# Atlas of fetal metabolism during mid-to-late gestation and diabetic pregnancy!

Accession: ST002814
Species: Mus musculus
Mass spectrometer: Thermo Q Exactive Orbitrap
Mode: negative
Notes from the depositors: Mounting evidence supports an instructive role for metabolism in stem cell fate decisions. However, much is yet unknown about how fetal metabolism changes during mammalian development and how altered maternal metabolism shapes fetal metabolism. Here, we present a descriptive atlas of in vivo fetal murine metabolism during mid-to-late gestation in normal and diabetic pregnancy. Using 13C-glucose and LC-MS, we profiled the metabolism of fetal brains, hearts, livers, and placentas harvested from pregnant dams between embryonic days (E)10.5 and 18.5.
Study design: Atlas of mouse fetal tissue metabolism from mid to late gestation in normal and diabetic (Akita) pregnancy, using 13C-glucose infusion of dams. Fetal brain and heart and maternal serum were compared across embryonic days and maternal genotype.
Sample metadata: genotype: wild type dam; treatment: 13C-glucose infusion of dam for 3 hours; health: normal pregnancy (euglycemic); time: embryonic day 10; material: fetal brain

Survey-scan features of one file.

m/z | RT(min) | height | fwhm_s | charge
109.0387 | 3.60 | 1.7e4 | 47 | -
157.0484 | 3.65 | 7.7e4 | 83 | -
371.0354 | 3.65 | 4.2e4 | 25 | -
221.0280 | 3.65 | 3.8e4 | 38 | -
103.0328 | 3.65 | 3.3e4 | 50 | -
182.9441 | 3.65 | 3.2e4 | 108 | -
328.1044 | 3.65 | 2.7e4 | 32 | -
400.9937 | 3.65 | 2.5e4 | 22 | -
107.0589 | 3.65 | 2.3e4 | 41 | -
416.0973 | 3.65 | 2.1e4 | 16 | -
306.0242 | 3.65 | 2.0e4 | 16 | -
250.9763 | 3.65 | 2.0e4 | 25 | -
274.1099 | 3.65 | 1.8e4 | 35 | -
422.0705 | 3.65 | 1.8e4 | 25 | -
298.1037 | 3.70 | 2.3e5 | 57 | -
385.1256 | 3.70 | 2.3e5 | 31 | 1
103.0264 | 3.70 | 1.2e5 | 31 | -
182.9535 | 3.70 | 7.1e4 | 63 | -
187.9977 | 3.70 | 5.6e4 | 35 | -
190.0158 | 3.70 | 3.8e4 | 38 | -
370.9521 | 3.70 | 3.3e4 | 35 | -
301.0700 | 3.70 | 3.2e4 | 22 | -
184.9328 | 3.70 | 2.9e4 | 35 | -
276.9295 | 3.70 | 2.7e4 | 133 | -
184.9504 | 3.70 | 2.6e4 | 54 | -
148.0053 | 3.70 | 2.3e4 | 28 | -
178.9917 | 3.70 | 1.8e4 | 19 | -
170.0184 | 3.70 | 1.6e4 | 19 | -
94.9686 | 3.70 | 1.6e4 | 57 | -
100.0021 | 3.76 | 7.8e4 | 25 | -
72.9913 | 3.76 | 6.0e4 | 38 | -
373.0511 | 3.76 | 5.4e4 | 28 | -
339.9801 | 3.76 | 4.5e4 | 35 | -
175.0591 | 3.76 | 4.4e4 | 41 | -
166.0083 | 3.76 | 2.8e4 | 19 | -
179.0093 | 3.76 | 2.8e4 | 35 | -
386.0366 | 3.76 | 2.2e4 | 16 | -
467.1203 | 3.76 | 1.6e4 | 25 | -
112.0495 | 3.81 | 3.0e5 | 38 | -
179.0569 | 3.81 | 1.3e5 | 54 | -
103.0276 | 3.81 | 8.1e4 | 48 | -
193.0799 | 3.81 | 5.9e4 | 51 | -
400.1579 | 3.81 | 2.7e4 | 16 | -
202.0701 | 3.81 | 2.6e4 | 41 | -
155.0075 | 3.81 | 2.1e4 | 13 | -
169.0597 | 3.81 | 1.6e4 | 28 | -
96.9829 | 3.81 | 1.4e4 | 38 | -
183.0405 | 3.86 | 2.5e5 | 45 | -
139.9967 | 3.86 | 6.7e4 | 28 | -
103.0414 | 3.86 | 6.5e4 | 42 | -
377.1028 | 3.86 | 4.3e4 | 38 | -
402.1501 | 3.86 | 3.6e4 | 25 | -
369.1304 | 3.86 | 3.1e4 | 19 | -
368.0261 | 3.86 | 2.6e4 | 19 | -
235.0703 | 3.92 | 1.8e5 | 22 | -
103.0494 | 3.92 | 1.2e5 | 42 | -
150.0208 | 3.92 | 1.1e5 | 45 | -
379.1691 | 3.92 | 4.9e4 | 22 | -
180.0315 | 3.92 | 4.7e4 | 73 | -
216.0855 | 3.92 | 4.2e4 | 64 | -
163.0378 | 3.92 | 3.2e4 | 35 | -
411.1058 | 3.92 | 3.2e4 | 38 | -
88.9993 | 3.97 | 3.1e5 | 16 | -
89.0104 | 3.97 | 2.6e5 | 9 | -
92.0560 | 3.97 | 1.5e5 | 26 | -
147.0429 | 3.97 | 1.2e5 | 22 | -
181.0250 | 3.97 | 1.2e5 | 54 | -
82.9522 | 3.97 | 9.7e4 | 25 | -
215.1266 | 3.97 | 9.5e4 | 69 | -
182.9867 | 3.97 | 9.3e4 | 126 | -
296.0975 | 3.97 | 8.1e4 | 42 | -
199.0361 | 3.97 | 7.3e4 | 35 | -
316.1183 | 3.97 | 5.2e4 | 16 | -
166.0381 | 3.97 | 4.1e4 | 41 | -
204.0614 | 3.97 | 3.6e4 | 12 | -
203.0304 | 3.97 | 3.4e4 | 29 | -
208.0592 | 3.97 | 3.0e4 | 32 | -
200.0590 | 4.02 | 7.8e4 | 29 | -
79.9551 | 4.02 | 6.9e4 | 51 | -
164.0331 | 4.02 | 4.2e4 | 45 | -
411.0868 | 4.02 | 4.0e4 | 16 | -
187.0110 | 4.02 | 4.0e4 | 16 | -
210.0784 | 4.02 | 3.5e4 | 215 | -
211.0063 | 4.02 | 3.5e4 | 26 | -
251.0764 | 4.02 | 3.1e4 | 35 | -
193.0486 | 4.02 | 2.9e4 | 22 | -
154.9452 | 4.02 | 2.3e4 | 22 | -
198.1114 | 4.02 | 2.1e4 | 16 | -
310.1273 | 4.02 | 2.0e4 | 19 | -
359.1219 | 4.07 | 2.8e5 | 51 | 1
129.0172 | 4.07 | 2.8e5 | 57 | -
168.0479 | 4.07 | 1.6e5 | 296 | -
92.0370 | 4.07 | 1.1e5 | 32 | -
350.1064 | 4.07 | 8.9e4 | 42 | -
133.0502 | 4.07 | 7.8e4 | 47 | -
93.0334 | 4.07 | 7.5e4 | 29 | -
410.0839 | 4.07 | 6.3e4 | 26 | -
164.0557 | 4.07 | 5.9e4 | 29 | -
291.9937 | 4.07 | 5.8e4 | 32 | -
279.0657 | 4.07 | 4.9e4 | 22 | -
243.0600 | 4.07 | 4.9e4 | 35 | -
192.0640 | 4.07 | 4.6e4 | 35 | -
258.0769 | 4.07 | 4.5e4 | 22 | -
338.0342 | 4.07 | 4.5e4 | 29 | -
164.0482 | 4.07 | 3.7e4 | 22 | -
273.9833 | 4.07 | 3.3e4 | 26 | -
114.0222 | 4.07 | 2.8e4 | 26 | -
288.9836 | 4.12 | 2.5e5 | 32 | -
188.0497 | 4.12 | 2.0e5 | 29 | -
115.0185 | 4.12 | 1.2e5 | 29 | -
122.9654 | 4.12 | 6.3e4 | 114 | -
192.9958 | 4.12 | 5.9e4 | 35 | -
232.0853 | 4.12 | 5.3e4 | 20 | -
408.1377 | 4.12 | 4.4e4 | 23 | -
404.1276 | 4.12 | 3.7e4 | 19 | -
328.0426 | 4.12 | 3.6e4 | 32 | -
243.1216 | 4.12 | 3.0e4 | 51 | -
233.0816 | 4.18 | 2.3e5 | 26 | 1
193.0599 | 4.18 | 2.0e5 | 32 | -
239.0378 | 4.18 | 1.1e5 | 26 | -
162.0208 | 4.18 | 9.1e4 | 32 | -
243.9658 | 4.18 | 8.9e4 | 19 | -
116.9264 | 4.18 | 6.5e4 | 23 | -
377.1390 | 4.18 | 5.0e4 | 133 | -
166.0753 | 4.18 | 4.1e4 | 36 | -
167.0153 | 4.18 | 3.1e4 | 38 | -
179.5584 | 4.18 | 3.1e4 | 51 | -
382.0500 | 4.18 | 2.8e4 | 23 | -
227.0903 | 4.18 | 2.5e4 | 55 | -
84.9495 | 4.18 | 2.3e4 | 22 | -
206.0445 | 4.23 | 1.4e5 | 133 | -
270.9734 | 4.23 | 1.3e5 | 32 | -
217.0332 | 4.23 | 8.9e4 | 33 | -
89.0354 | 4.23 | 8.4e4 | 26 | -
287.9873 | 4.23 | 5.6e4 | 32 | -
236.0916 | 4.23 | 4.7e4 | 23 | -
188.0590 | 4.23 | 4.3e4 | 16 | -
219.0752 | 4.23 | 3.9e4 | 33 | -
133.0292 | 4.23 | 3.6e4 | 42 | -
184.9859 | 4.23 | 3.4e4 | 255 | -
272.0165 | 4.23 | 3.1e4 | 29 | -
126.0289 | 4.23 | 2.6e4 | 23 | -
245.0757 | 4.29 | 2.6e5 | 29 | 1
224.0202 | 4.29 | 1.4e5 | 20 | -
172.9557 | 4.29 | 1.2e5 | 29 | -
223.0373 | 4.29 | 7.6e4 | 29 | -
88.9559 | 4.29 | 6.8e4 | 26 | -
149.0537 | 4.29 | 6.2e4 | 26 | -
172.0593 | 4.29 | 5.9e4 | 39 | -
145.0120 | 4.29 | 5.6e4 | 36 | -
90.0029 | 4.29 | 4.8e4 | 39 | -
263.0922 | 4.29 | 4.2e4 | 32 | -
174.0385 | 4.29 | 4.2e4 | 39 | -
91.0058 | 4.29 | 3.3e4 | 29 | -
330.1278 | 4.29 | 3.0e4 | 30 | -
166.0290 | 4.29 | 2.6e4 | 108 | -
361.1475 | 4.29 | 2.6e4 | 73 | -
213.1837 | 4.29 | 2.3e4 | 104 | -
89.0287 | 4.35 | 2.4e5 | 42 | -
92.0297 | 4.35 | 2.0e5 | 30 | -
90.0224 | 4.35 | 1.2e5 | 20 | -
115.0016 | 4.35 | 1.0e5 | 48 | -
91.0328 | 4.35 | 7.4e4 | 33 | -
181.0154 | 4.35 | 7.3e4 | 23 | -
174.0749 | 4.35 | 7.3e4 | 30 | -
166.0594 | 4.35 | 7.1e4 | 23 | -
235.0373 | 4.35 | 3.9e4 | 23 | -
253.0842 | 4.35 | 3.2e4 | 233 | -
182.9292 | 4.35 | 2.7e4 | 51 | -
226.0811 | 4.40 | 2.3e5 | 33 | 1
167.0554 | 4.40 | 1.8e5 | 289 | -
92.0360 | 4.40 | 1.3e5 | 42 | -
130.1007 | 4.40 | 1.2e5 | 32 | -
135.0292 | 4.40 | 9.6e4 | 23 | -
396.0684 | 4.40 | 8.5e4 | 16 | -
79.9551 | 4.40 | 7.9e4 | 16 | -
152.0209 | 4.40 | 5.7e4 | 13 | -
122.0703 | 4.40 | 5.1e4 | 29 | -
205.0267 | 4.40 | 5.0e4 | 42 | -
398.0843 | 4.40 | 4.9e4 | 13 | -
151.9937 | 4.40 | 4.3e4 | 19 | -
229.0912 | 4.40 | 3.8e4 | 23 | -
325.9648 | 4.40 | 3.2e4 | 23 | -
152.0695 | 4.40 | 2.2e4 | 142 | -
183.1005 | 4.40 | 1.5e4 | 35 | -
207.0753 | 4.45 | 2.8e5 | 26 | 1
161.0433 | 4.45 | 1.5e5 | 45 | -
201.1110 | 4.45 | 1.1e5 | 41 | -
197.0199 | 4.45 | 8.5e4 | 38 | -
92.0093 | 4.45 | 5.4e4 | 10 | -
363.0873 | 4.45 | 4.4e4 | 23 | -
118.0489 | 4.45 | 4.3e4 | 83 | -
144.0434 | 4.45 | 3.8e4 | 19 | -
152.9996 | 4.45 | 3.5e4 | 19 | -
159.0277 | 4.45 | 2.7e4 | 29 | -
128.0487 | 4.45 | 2.6e4 | 32 | -
229.0573 | 4.45 | 2.6e4 | 16 | -
818.5482 | 4.45 | 2.2e4 | 32 | -
185.0433 | 4.45 | 1.5e4 | 54 | -
91.0376 | 4.51 | 2.3e5 | 13 | -
